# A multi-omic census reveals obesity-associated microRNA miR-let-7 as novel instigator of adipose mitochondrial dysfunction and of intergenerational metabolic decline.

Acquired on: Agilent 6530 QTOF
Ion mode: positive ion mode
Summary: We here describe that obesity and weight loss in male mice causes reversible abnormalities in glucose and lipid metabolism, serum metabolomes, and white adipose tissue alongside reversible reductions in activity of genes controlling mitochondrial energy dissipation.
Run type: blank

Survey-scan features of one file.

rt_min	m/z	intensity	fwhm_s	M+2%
3.35	156.967	7.6e2	4	-
3.35	236.940	7.4e2	9	-
3.35	195.993	1.7e3	8	-
3.35	146.069	1.4e3	41	-
3.35	138.966	8.5e2	13	-
3.36	156.043	1.5e3	9	-
3.36	193.931	8.2e2	4	-
3.36	199.029	9.5e2	23	-
3.38	257.968	1.3e3	31	-
3.39	224.126	1.3e3	21	-
3.39	145.036	1.0e3	17	-
3.39	695.136	9.0e2	3	-
3.40	159.968	1.9e3	39	-
3.40	200.995	1.1e3	13	-
3.40	223.994	2.7e3	72	-
3.41	180.990	1.4e3	23	-
3.41	287.890	7.8e2	8	-
3.42	130.045	1.2e3	5	-
3.42	142.056	1.1e3	4	-
3.42	186.973	9.2e2	6	-
3.43	159.006	2.2e3	13	-
3.43	694.141	2.9e3	5	-
3.43	695.140	8.8e2	3	-
3.44	109.076	1.2e3	33	-
3.44	108.962	9.5e2	10	-
3.44	123.055	8.4e2	2	-
3.45	137.963	8.5e2	3	-
3.46	183.986	1.4e3	3	-
3.46	132.004	9.9e2	40	-
3.46	109.945	8.5e2	12	-
3.47	68.994	2.2e3	9	-
3.47	166.087	1.4e3	3	-
3.47	419.319	9.7e2	2	-
3.47	82.023	8.8e2	26	-
3.48	143.994	1.0e3	16	-
3.48	138.089	9.1e2	2	-
3.49	159.005	2.1e3	3	-
3.49	110.010	1.8e3	7	-
3.49	159.968	1.7e3	2	-
3.49	225.997	9.0e2	12	-
3.49	199.989	8.4e2	9	-
3.49	88.981	7.4e2	10	-
3.50	193.928	7.7e2	21	-
3.50	140.962	1.2e3	16	-
3.50	236.939	8.0e2	3	-
3.50	247.946	7.6e2	3	-
3.51	154.967	1.9e3	20	-
3.51	100.156	1.6e3	7	-
3.51	100.184	8.3e2	4	-
3.52	144.035	1.7e3	19	-
3.52	144.982	9.6e2	16	-
3.53	130.967	8.9e2	11	-
3.53	197.998	8.6e2	7	-
3.53	102.080	7.7e2	8	-
3.54	716.122	1.5e3	24	-
3.54	142.055	1.0e3	3	-
3.54	944.993	1.4e3	56	-
3.55	143.131	1.1e3	8	-
3.55	186.975	8.3e2	7	-
3.55	289.091	1.8e3	2	-
3.55	284.135	1.3e3	2	-
3.55	236.936	7.4e2	5	-
3.56	343.078	3.0e3	2	-
3.56	372.033	7.5e2	3	-
3.56	187.022	1.7e3	2	-
3.56	379.049	1.2e3	2	-
3.56	179.035	1.0e3	3	-
3.56	413.265	9.0e2	22	-
3.56	342.207	8.8e2	3	-
3.56	216.089	8.7e2	2	-
3.56	441.296	8.3e2	5	-
3.57	257.100	1.3e3	3	-
3.57	152.026	1.0e3	5	-
3.57	88.509	1.2e3	28	-
3.57	59.061	1.2e3	13	-
3.57	130.044	1.1e3	2	-
3.58	124.089	1.0e3	3	-
3.58	142.053	9.3e2	3	-
3.59	195.991	1.5e3	4	-
3.59	355.076	2.0e3	2	-
3.60	156.043	1.6e3	7	-
3.60	194.006	1.3e3	2	-
3.60	130.964	8.6e2	9	-
3.60	89.006	7.6e2	5	-
3.60	116.070	2.8e3	3	-
3.60	201.994	2.7e3	2	-
3.60	276.006	1.6e3	2	-
3.60	345.987	1.3e3	2	-
3.60	108.964	9.3e2	3	-
3.60	181.986	9.2e2	4	-
3.60	173.495	7.6e2	1	-
3.61	176.093	1.6e3	3	-
3.61	402.978	1.4e3	1	-
3.61	214.048	1.6e3	4	-
3.62	96.960	1.2e3	3	-
3.62	132.101	1.1e3	17	-
3.62	139.967	1.2e3	3	-
3.62	236.940	8.7e2	3	-
3.62	158.105	8.0e2	4	-
3.63	173.078	3.2e3	10	-
3.63	123.056	9.9e2	5	-
3.63	247.943	7.8e2	9	-
3.64	151.095	1.6e3	10	-
3.64	230.098	2.2e3	2	-
3.64	144.980	9.2e2	2	-
3.65	110.012	1.8e3	20	-
3.65	172.957	1.0e3	24	-
3.65	226.127	3.4e3	2	-
3.65	247.058	3.0e3	2	-
3.65	334.183	1.5e3	2	-
3.65	197.998	9.9e2	11	-
3.65	140.966	9.4e2	2	-
3.66	91.505	1.2e3	9	-
3.66	179.124	1.3e3	9	-
3.66	89.009	8.2e2	7	-
3.67	110.010	1.9e3	3	-
3.67	209.107	9.1e2	4	-
3.67	152.027	7.4e2	6	-
3.68	136.056	1.4e3	3	-
3.68	209.101	1.1e3	2	-
3.68	144.984	9.6e2	3	-
3.68	288.085	8.1e2	3	-
3.68	233.097	7.7e2	3	-
3.68	287.890	7.5e2	10	-
3.69	419.314	9.3e2	5	-
3.69	122.145	8.9e2	2	-
3.69	156.970	7.6e2	2	-
3.70	201.072	1.4e3	2	-
3.70	183.987	1.3e3	23	-
3.70	140.962	9.5e2	5	-
3.70	289.133	7.8e2	2	-
3.70	184.987	1.3e3	18	-
3.70	208.134	1.2e3	4	-
3.70	139.964	1.2e3	20	-
3.71	143.959	8.3e2	7	-
3.71	138.964	7.9e2	2	-
3.71	136.054	1.6e3	3	-
3.71	154.966	1.5e3	2	-
3.71	60.047	1.1e3	9	-
3.71	139.967	1.0e3	3	-
3.72	100.156	3.3e3	10	-
3.72	143.993	9.3e2	2	-
3.72	179.121	9.0e2	2	-
3.72	130.966	8.9e2	18	-
3.72	317.130	8.3e2	2	-
3.72	199.991	8.0e2	10	-
3.72	151.093	1.0e3	3	-
3.72	224.127	9.5e2	3	-
3.73	122.964	2.7e3	212	-
3.73	108.961	1.3e3	18	-
3.73	199.142	1.7e3	7	-
3.73	184.983	1.0e3	3	-
3.74	159.970	1.6e3	17	-
3.75	89.008	9.1e2	2	-
3.75	107.069	8.6e2	3	-
3.75	45.036	8.2e2	3	-
3.75	115.082	8.0e2	3	-
3.75	89.060	3.5e3	2	-
3.75	279.074	3.1e3	3	-
3.75	117.038	2.2e3	1	-
3.75	125.024	1.5e3	2	-
3.75	240.181	1.4e3	3	-
3.75	151.096	1.3e3	4	-
3.75	247.946	9.6e2	3	-
3.75	199.027	8.6e2	8	-
3.75	96.960	8.5e2	9	-
3.75	200.996	8.3e2	20	-
3.76	274.128	1.9e3	3	-
3.76	177.111	1.7e3	3	-
3.77	145.037	1.2e3	13	-
3.77	136.060	9.6e2	2	-
3.77	293.055	2.0e3	2	-
3.77	132.012	1.8e3	2	-
3.77	103.039	1.7e3	2	-
3.77	142.962	1.2e3	5	-
3.77	116.069	1.0e3	4	-
3.78	124.029	2.1e3	2	-
3.78	261.124	8.6e2	5	-
3.78	619.118	2.7e3	2	-
3.78	269.039	2.5e3	2	-
3.78	387.110	2.5e3	2	-
3.78	195.993	1.8e3	53	-
3.78	254.072	1.7e3	1	-
3.78	123.056	1.2e3	9	-
3.78	144.033	9.5e2	4	-
3.79	417.062	3.0e3	2	-
3.79	242.101	2.9e3	2	-
3.79	201.048	1.2e3	3	-
3.79	198.112	1.2e3	1	-
3.80	195.996	1.1e3	2	-
3.80	166.086	9.4e2	6	-
3.81	109.947	8.7e2	13	-
3.81	159.005	1.6e3	6	-
3.81	378.208	1.1e3	1	-
3.81	183.991	1.1e3	7	-
3.81	278.132	8.1e2	3	-
3.82	399.101	1.6e3	3	-
3.82	219.120	1.5e3	3	-
3.82	272.171	1.3e3	3	-
3.82	371.070	1.1e3	1	-
3.82	328.160	3.5e3	2	-
3.82	333.115	2.9e3	2	-
3.82	311.132	2.0e3	2	-
3.82	173.080	9.9e2	2	-
3.82	199.992	7.4e2	3	-
3.83	173.077	1.2e3	6	-
3.83	247.944	7.7e2	4	-
3.83	192.140	7.5e2	3	-
3.83	144.037	1.3e3	7	-
3.83	198.001	9.9e2	3	-
3.83	142.088	7.8e2	7	-
3.84	716.124	9.1e2	4	-
3.84	138.966	7.5e2	26	-
3.84	248.148	1.5e3	1	-
3.84	143.995	1.1e3	11	-
3.84	374.144	1.1e3	3	-
3.84	144.981	9.8e2	3	-
3.84	224.129	9.0e2	4	-
3.84	172.957	7.6e2	7	-
3.84	143.959	7.6e2	2	-
3.86	194.118	1.6e3	6	-
3.86	181.988	1.1e3	17	-
3.86	247.939	1.0e3	5	-
3.86	140.963	1.0e3	14	-
3.86	109.943	8.6e2	2	-
3.87	142.055	8.3e2	2	-
3.87	301.127	1.6e3	2	-
3.87	156.042	1.3e3	10	-
3.87	123.061	1.0e3	9	-
3.88	275.103	3.2e3	2	-
3.88	223.994	1.9e3	3	-
3.88	173.080	1.1e3	3	-
3.88	102.082	9.4e2	8	-
3.90	413.265	1.2e3	9	-
3.90	199.028	9.0e2	4	-
3.91	136.052	3.3e3	6	-
3.91	495.159	1.6e3	3	-
3.91	227.089	1.3e3	2	-
3.91	207.985	1.2e3	20	-
3.91	109.076	1.0e3	29	-
3.91	461.087	3.0e3	2	-
3.92	81.938	2.5e3	75	-
3.92	400.252	2.1e3	2	-
3.93	362.122	1.5e3	2	-
3.93	115.084	1.1e3	7	-
3.93	143.130	9.3e2	3	-
3.93	152.024	8.9e2	7	-
3.93	406.202	2.5e3	3	-
3.93	181.987	1.1e3	24	-
3.93	158.102	8.6e2	4	-
3.93	418.172	7.9e2	2	-
3.94	406.206	2.2e3	2	-
3.94	154.967	1.8e3	19	-
3.94	291.083	1.6e3	2	-
3.94	122.142	8.6e2	4	-
3.94	172.954	8.0e2	3	-
3.94	318.151	3.1e3	2	-
3.94	149.986	1.4e3	12	-
3.94	89.008	1.3e3	5	-
3.94	194.121	1.1e3	3	-
3.94	187.094	1.1e3	1	-
3.94	109.945	9.6e2	2	-
3.94	197.998	7.7e2	6	-
3.95	443.128	1.8e3	2	-
3.95	124.084	9.1e2	3	-
3.96	377.143	2.0e3	2	-
3.96	355.159	1.7e3	2	-
3.97	89.060	2.9e3	3	-
3.97	323.101	2.9e3	2	-
3.97	139.053	2.5e3	3	-
3.97	284.207	2.0e3	2	-
3.97	177.112	1.9e3	3	-
3.97	142.961	1.4e3	27	-
3.97	303.141	1.2e3	1	-
3.97	151.094	1.1e3	5	-
3.97	180.990	1.1e3	13	-
3.98	144.040	1.4e3	4	-
3.98	245.100	3.4e3	1	-
3.98	321.151	2.7e3	4	-
3.98	223.117	1.6e3	1	-
3.98	242.011	1.3e3	3	-
3.98	210.076	1.0e3	2	-
3.98	129.055	7.5e2	15	-
3.99	316.195	2.3e3	5	-
3.99	110.012	2.0e3	25	-
3.99	539.181	9.6e2	2	-
3.99	257.969	9.0e2	15	-
3.99	207.124	2.5e3	2	-
3.99	103.039	1.6e3	2	-
3.99	154.026	1.1e3	1	-
4.00	337.083	1.4e3	2	-
4.00	707.167	1.3e3	1	-
4.00	419.314	1.1e3	28	-
4.00	200.997	9.0e2	5	-
4.00	203.091	8.0e2	4	-
4.00	313.065	3.3e3	2	-
4.00	178.118	2.5e3	4	-
4.00	200.090	2.4e3	2	-
4.00	465.143	1.6e3	2	-
4.00	444.279	1.0e3	2	-
4.00	143.959	7.8e2	6	-
4.01	90.508	2.6e3	88	-
4.01	505.114	2.0e3	2	-
4.01	243.081	7.6e2	3	-
4.02	263.079	1.8e3	2	-
4.02	159.009	1.5e3	4	-
4.02	413.265	1.1e3	4	-
4.02	144.037	1.1e3	4	-
4.02	243.084	9.9e2	2	-
4.03	428.247	2.3e3	2	-
4.03	450.231	1.0e3	2	-
4.03	211.091	7.8e2	4	-
4.03	136.054	2.0e3	9	-
4.03	289.089	2.0e3	2	-
4.03	345.153	1.2e3	3	-
4.03	199.027	7.6e2	4	-
4.04	284.137	1.8e3	2	-
4.04	194.123	9.5e2	3	-
4.04	123.058	7.7e2	3	-
4.04	200.992	7.5e2	4	-
4.04	190.144	2.5e3	2	-
4.04	223.991	2.0e3	22	-
4.04	583.209	1.4e3	2	-
4.04	694.145	9.0e2	5	-
4.04	109.945	7.9e2	4	-
4.05	487.156	1.4e3	3	-
4.05	231.116	8.6e2	2	-
4.05	199.996	7.4e2	4	-
4.05	173.076	1.3e3	5	-
4.05	115.086	1.2e3	8	-
4.05	556.274	8.6e2	2	-
4.06	159.005	2.1e3	10	-
4.06	178.122	1.9e3	6	-
4.06	154.968	1.7e3	22	-
4.07	399.188	2.1e3	2	-
4.07	360.164	1.9e3	3	-
4.07	224.125	7.6e2	4	-
4.07	227.091	1.7e3	5	-
4.07	363.022	1.4e3	2	-
4.07	194.125	1.2e3	3	-
4.07	184.986	9.9e2	8	-
4.07	437.144	8.9e2	1	-
4.07	338.181	8.3e2	2	-
4.07	198.001	7.8e2	6	-
4.08	139.963	1.6e3	19	-
4.08	102.088	9.4e2	5	-
4.08	143.105	3.2e3	5	-
4.08	183.098	3.0e3	2	-
4.08	90.009	2.1e3	25	-
4.08	362.178	1.1e3	2	-
4.09	360.219	1.7e3	5	-
4.09	279.142	1.3e3	3	-
4.09	211.094	1.1e3	6	-
4.09	539.185	3.1e3	2	-
4.09	365.175	1.1e3	4	-
4.10	549.139	1.2e3	2	-
4.10	379.191	8.2e2	3	-
4.10	89.060	2.0e3	2	-
4.10	367.129	1.9e3	2	-
4.10	177.112	1.9e3	3	-
4.11	133.088	2.1e3	2	-
4.11	200.997	1.1e3	3	-
4.11	96.962	7.5e2	15	-
4.12	195.991	1.6e3	2	-
4.12	472.269	7.6e2	2	-
4.12	158.095	2.9e3	6	-
4.12	150.091	1.8e3	2	-
4.12	716.122	1.1e3	17	-
4.12	156.042	1.1e3	8	-
4.12	234.050	8.9e2	2	-
4.12	132.003	8.7e2	19	-
4.12	197.999	7.9e2	15	-
4.13	694.143	1.5e3	13	-
4.13	600.297	9.8e2	3	-
4.13	226.106	2.5e3	2	-
4.14	509.199	3.0e3	2	-
4.14	186.112	2.4e3	2	-
4.14	531.180	1.2e3	2	-
4.14	151.036	9.9e2	8	-
4.14	342.127	1.8e3	2	-
4.14	103.040	1.8e3	2	-
4.14	168.054	1.1e3	2	-
4.14	157.082	7.7e2	6	-
4.14	227.178	7.5e2	2	-
4.15	289.126	3.4e3	1	-
4.15	206.154	1.1e3	5	-
4.15	207.985	1.2e3	26	-
4.15	251.150	9.9e2	2	-
4.15	183.094	8.1e2	3	-
4.16	149.059	2.7e3	2	-
4.16	240.144	2.4e3	2	-
4.16	105.035	1.7e3	3	-
4.16	487.175	3.2e3	2	-
4.16	226.016	9.5e2	1	-
4.16	389.182	7.6e2	2	-
4.17	429.244	3.4e3	2	-
4.17	226.164	3.0e3	2	-
4.17	113.059	1.5e3	2	-
4.17	443.208	1.1e3	3	-
4.18	593.166	1.2e3	2	-
